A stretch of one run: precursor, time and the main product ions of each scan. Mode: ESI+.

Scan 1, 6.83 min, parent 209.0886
#mz|Relative
56.9655|8
57.0706|3
84.9601|100
85.9634|18
95.0858|3
102.9703|17
125.9862|14
126.9899|7
143.9965|24
144.9998|10
167.0125|4
168.0161|3

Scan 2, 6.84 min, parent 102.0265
#mz|Relative
56.9655|100
70.0132|11
79.0184|50
88.0237|23

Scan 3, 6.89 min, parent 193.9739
#mz|Relative
58.0658|25
107.0494|17
135.0440|100

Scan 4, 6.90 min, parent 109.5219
#mz|Relative
72.9377|4
77.9992|13
87.0044|100
96.0096|14

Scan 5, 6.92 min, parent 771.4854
#mz|Relative
111.0417|14
127.0367|6
139.0729|4
155.0677|11
171.0625|5
199.0937|13
215.0874|6
232.1364|4
243.1191|11
287.1439|9
351.9965|3
419.2226|4
464.7437|3
479.2444|3
507.2792|4
596.3040|3
685.3749|14
771.4826|100

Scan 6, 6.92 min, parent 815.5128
#mz|Relative
64.0692|4
111.0420|6
127.0366|8
155.0678|10
171.0628|4
199.0928|5
215.0063|5
287.1459|8
610.1589|6
724.7820|7
815.5140|100

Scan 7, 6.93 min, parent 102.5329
#mz|Relative
56.9655|100
70.0132|8
79.0184|37
88.0236|17

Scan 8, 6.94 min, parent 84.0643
#mz|Relative
56.0502|100
67.0547|5

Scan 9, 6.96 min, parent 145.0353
#mz|Relative
60.9873|4
62.9297|34
78.9976|6
97.0080|12
103.9559|8
121.9662|62
122.0193|100
145.0350|26

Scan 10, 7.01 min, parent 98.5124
#mz|Relative
56.9655|100
57.0454|7
70.0658|3

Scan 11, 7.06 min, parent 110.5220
#mz|Relative
56.9655|9
60.0451|5
69.0453|5
72.9375|7
77.9992|13
87.0044|100
88.0046|21
88.0235|10
90.9480|5
93.0451|3
96.0096|15
97.0098|12
97.0289|3
99.0138|5

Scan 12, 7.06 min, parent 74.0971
#mz|Relative
56.0502|14
57.0342|6
57.0705|2
74.0970|100

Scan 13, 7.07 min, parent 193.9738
#mz|Relative
58.0658|25
107.0493|20
135.0440|100

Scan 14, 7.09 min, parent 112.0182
#mz|Relative
56.9654|28
73.0565|7
77.0134|38
84.0811|8
86.0184|10
89.0023|100
98.0076|44

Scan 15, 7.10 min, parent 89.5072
#mz|Relative
61.0292|11
72.0449|9
72.0813|100
80.0787|4

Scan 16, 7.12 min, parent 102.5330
#mz|Relative
56.9655|100
70.0131|10
79.0183|37
88.0236|17

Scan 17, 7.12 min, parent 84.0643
#mz|Relative
56.0502|100
67.0548|4

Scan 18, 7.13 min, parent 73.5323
#mz|Relative
56.0503|100
57.0342|54
69.8132|12
71.7416|23

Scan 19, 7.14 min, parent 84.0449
#mz|Relative
56.0502|22
84.0448|100

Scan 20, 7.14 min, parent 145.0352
#mz|Relative
62.9297|43
78.9973|6
84.9601|6
97.0079|15
103.9557|12
121.9662|100
122.0193|85
140.0294|3
145.0353|25

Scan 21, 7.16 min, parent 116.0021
#mz|Relative
60.0450|4
70.0657|100
74.0242|8
88.0763|4

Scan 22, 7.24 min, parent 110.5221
#mz|Relative
56.9655|7
60.0450|4
69.0452|6
72.9376|7
77.9992|12
79.0184|4
87.0045|100
88.0046|25
88.0236|7
90.9480|5
96.0097|12
97.0098|14
99.0143|8

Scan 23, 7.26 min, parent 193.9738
#mz|Relative
58.0658|27
107.0494|17
135.0440|100
176.0707|3

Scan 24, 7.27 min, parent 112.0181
#mz|Relative
56.9655|17
61.0405|5
70.0070|5
77.0134|25
84.0442|6
86.0187|5
89.0024|100
98.0077|61
112.0181|8

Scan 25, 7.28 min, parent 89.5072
#mz|Relative
61.0291|28
72.0448|11
72.0814|100

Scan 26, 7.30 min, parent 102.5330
#mz|Relative
56.9655|100
70.0131|14
79.0184|38
88.0234|20

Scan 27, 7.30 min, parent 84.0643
#mz|Relative
56.0502|100

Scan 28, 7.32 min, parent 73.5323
#mz|Relative
51.6145|9
56.0502|100
56.0582|15
57.0342|24
57.0702|10
57.5323|9

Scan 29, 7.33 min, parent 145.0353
#mz|Relative
62.9297|47
78.9974|6
97.0081|7
103.9557|14
121.9662|100
122.0193|54
145.0353|17

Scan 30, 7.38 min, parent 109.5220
#mz|Relative
69.0453|3
72.9377|4
77.9993|15
87.0045|100
90.9482|3
96.0096|12
98.0138|5

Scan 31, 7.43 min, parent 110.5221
#mz|Relative
56.9654|5
60.0450|3
69.0453|8
72.9375|7
77.9992|15
87.0044|100
88.0046|28
88.0234|7
90.9478|5
96.0096|12
97.0098|15
99.0143|6

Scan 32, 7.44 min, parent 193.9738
#mz|Relative
58.0658|29
107.0493|20
135.0440|100
176.0704|5

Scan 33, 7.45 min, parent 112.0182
#mz|Relative
56.9654|6
70.0654|4
77.0134|8
86.0184|4
88.0041|5
89.0022|100
95.0240|3
98.0074|52
100.0113|5
112.0180|21

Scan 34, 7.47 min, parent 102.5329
#mz|Relative
56.9655|100
70.0132|12
79.0183|40
88.0238|21

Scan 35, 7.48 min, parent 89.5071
#mz|Relative
61.0291|28
71.0690|6
72.0449|11
72.0813|100

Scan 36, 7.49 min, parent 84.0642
#mz|Relative
56.0502|100

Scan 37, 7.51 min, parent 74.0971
#mz|Relative
56.0501|12
57.0342|5
57.0705|1
69.9062|3
69.9101|2
70.8953|1
74.0969|100

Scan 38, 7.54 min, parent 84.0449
#mz|Relative
56.0502|19
84.0448|100

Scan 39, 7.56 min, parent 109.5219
#mz|Relative
69.0453|5
72.9376|5
77.9992|15
86.0067|5
87.0044|100
96.0096|13
98.0137|5

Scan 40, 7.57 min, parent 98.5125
#mz|Relative
55.0550|4
56.9655|100
57.0454|19
70.0657|6

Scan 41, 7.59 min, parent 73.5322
#mz|Relative
51.0737|13
55.7921|11
56.0501|100
57.0342|30
59.8268|12
59.8305|11
64.4818|13
65.2389|15

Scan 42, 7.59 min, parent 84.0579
#mz|Relative
56.0502|69
73.0528|3
84.0559|100

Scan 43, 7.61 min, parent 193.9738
#mz|Relative
58.0658|24
107.0494|17
135.0439|100
170.9574|4

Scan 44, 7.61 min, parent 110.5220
#mz|Relative
56.9654|5
69.0454|6
72.9376|7
77.9992|11
79.0183|3
87.0044|100
88.0046|33
88.0236|6
90.9482|4
93.0450|3
96.0096|13
97.0098|18
99.0138|7

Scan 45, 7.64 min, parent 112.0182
#mz|Relative
56.9655|16
59.9307|3
68.0082|6
69.0453|3
70.0657|4
77.0134|16
79.9969|5
84.0814|5
86.0185|4
88.0045|4
89.0022|100
95.0248|5
98.0075|76
100.0118|4
100.0290|5
101.0118|3
112.0181|25

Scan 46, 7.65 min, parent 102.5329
#mz|Relative
56.9655|100
70.0132|10
79.0183|34
88.0236|17

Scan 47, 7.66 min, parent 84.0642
#mz|Relative
55.0548|4
56.0502|100
57.0705|5

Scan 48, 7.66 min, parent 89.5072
#mz|Relative
61.0290|24
72.0450|6
72.0812|100

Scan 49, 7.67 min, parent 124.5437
#mz|Relative
83.0608|100
84.0447|15
84.0560|27
107.0605|35

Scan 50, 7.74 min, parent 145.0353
#mz|Relative
62.9297|49
103.9556|17
121.9662|100
122.0193|15
145.0348|6

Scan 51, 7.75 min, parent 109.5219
#mz|Relative
69.0453|6
72.9376|4
77.9992|11
87.0044|100
90.9481|4
96.0096|11
98.0140|7

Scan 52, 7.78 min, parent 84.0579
#mz|Relative
56.0502|71
78.9609|3
84.0560|100

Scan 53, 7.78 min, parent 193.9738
#mz|Relative
58.0658|24
107.0493|20
135.0440|100
176.0704|4

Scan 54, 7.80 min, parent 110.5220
#mz|Relative
56.9655|5
69.0453|9
70.0656|4
72.9376|7
77.9993|13
87.0044|100
88.0046|56
90.9480|4
96.0096|13
97.0098|29
99.0136|8

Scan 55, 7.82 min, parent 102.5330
#mz|Relative
56.9655|100
70.0131|4
79.0183|34
88.0234|20

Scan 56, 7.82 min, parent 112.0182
#mz|Relative
56.9655|4
70.0657|4
77.0134|4
88.0048|4
89.0023|100
98.0076|66
100.0111|5
112.0182|33

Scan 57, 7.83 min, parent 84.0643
#mz|Relative
56.0502|100
67.0546|5

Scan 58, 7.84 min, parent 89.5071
#mz|Relative
61.0291|31
70.0657|7
72.0452|12
72.0813|100

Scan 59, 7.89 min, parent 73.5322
#mz|Relative
56.0502|100
57.0342|24

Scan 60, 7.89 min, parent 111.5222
#mz|Relative
56.9655|9
64.9646|5
70.0658|9
71.0480|19
77.0131|11
88.0045|100
89.0022|36
97.0098|79
98.0075|23

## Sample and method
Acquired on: Q Exactive Plus
Study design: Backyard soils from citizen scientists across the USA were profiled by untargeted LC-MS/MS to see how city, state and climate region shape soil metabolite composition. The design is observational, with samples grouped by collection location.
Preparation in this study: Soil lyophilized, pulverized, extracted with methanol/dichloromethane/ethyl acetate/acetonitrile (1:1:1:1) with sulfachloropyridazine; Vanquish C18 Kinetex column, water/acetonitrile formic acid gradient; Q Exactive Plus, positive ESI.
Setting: city: McLoud
Material: backyard soil
State: OK
Extract: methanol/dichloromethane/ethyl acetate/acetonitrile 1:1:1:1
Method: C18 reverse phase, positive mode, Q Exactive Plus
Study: Universtiy of Oklahoma USA soils 2019
Keywords: soil, citizen science
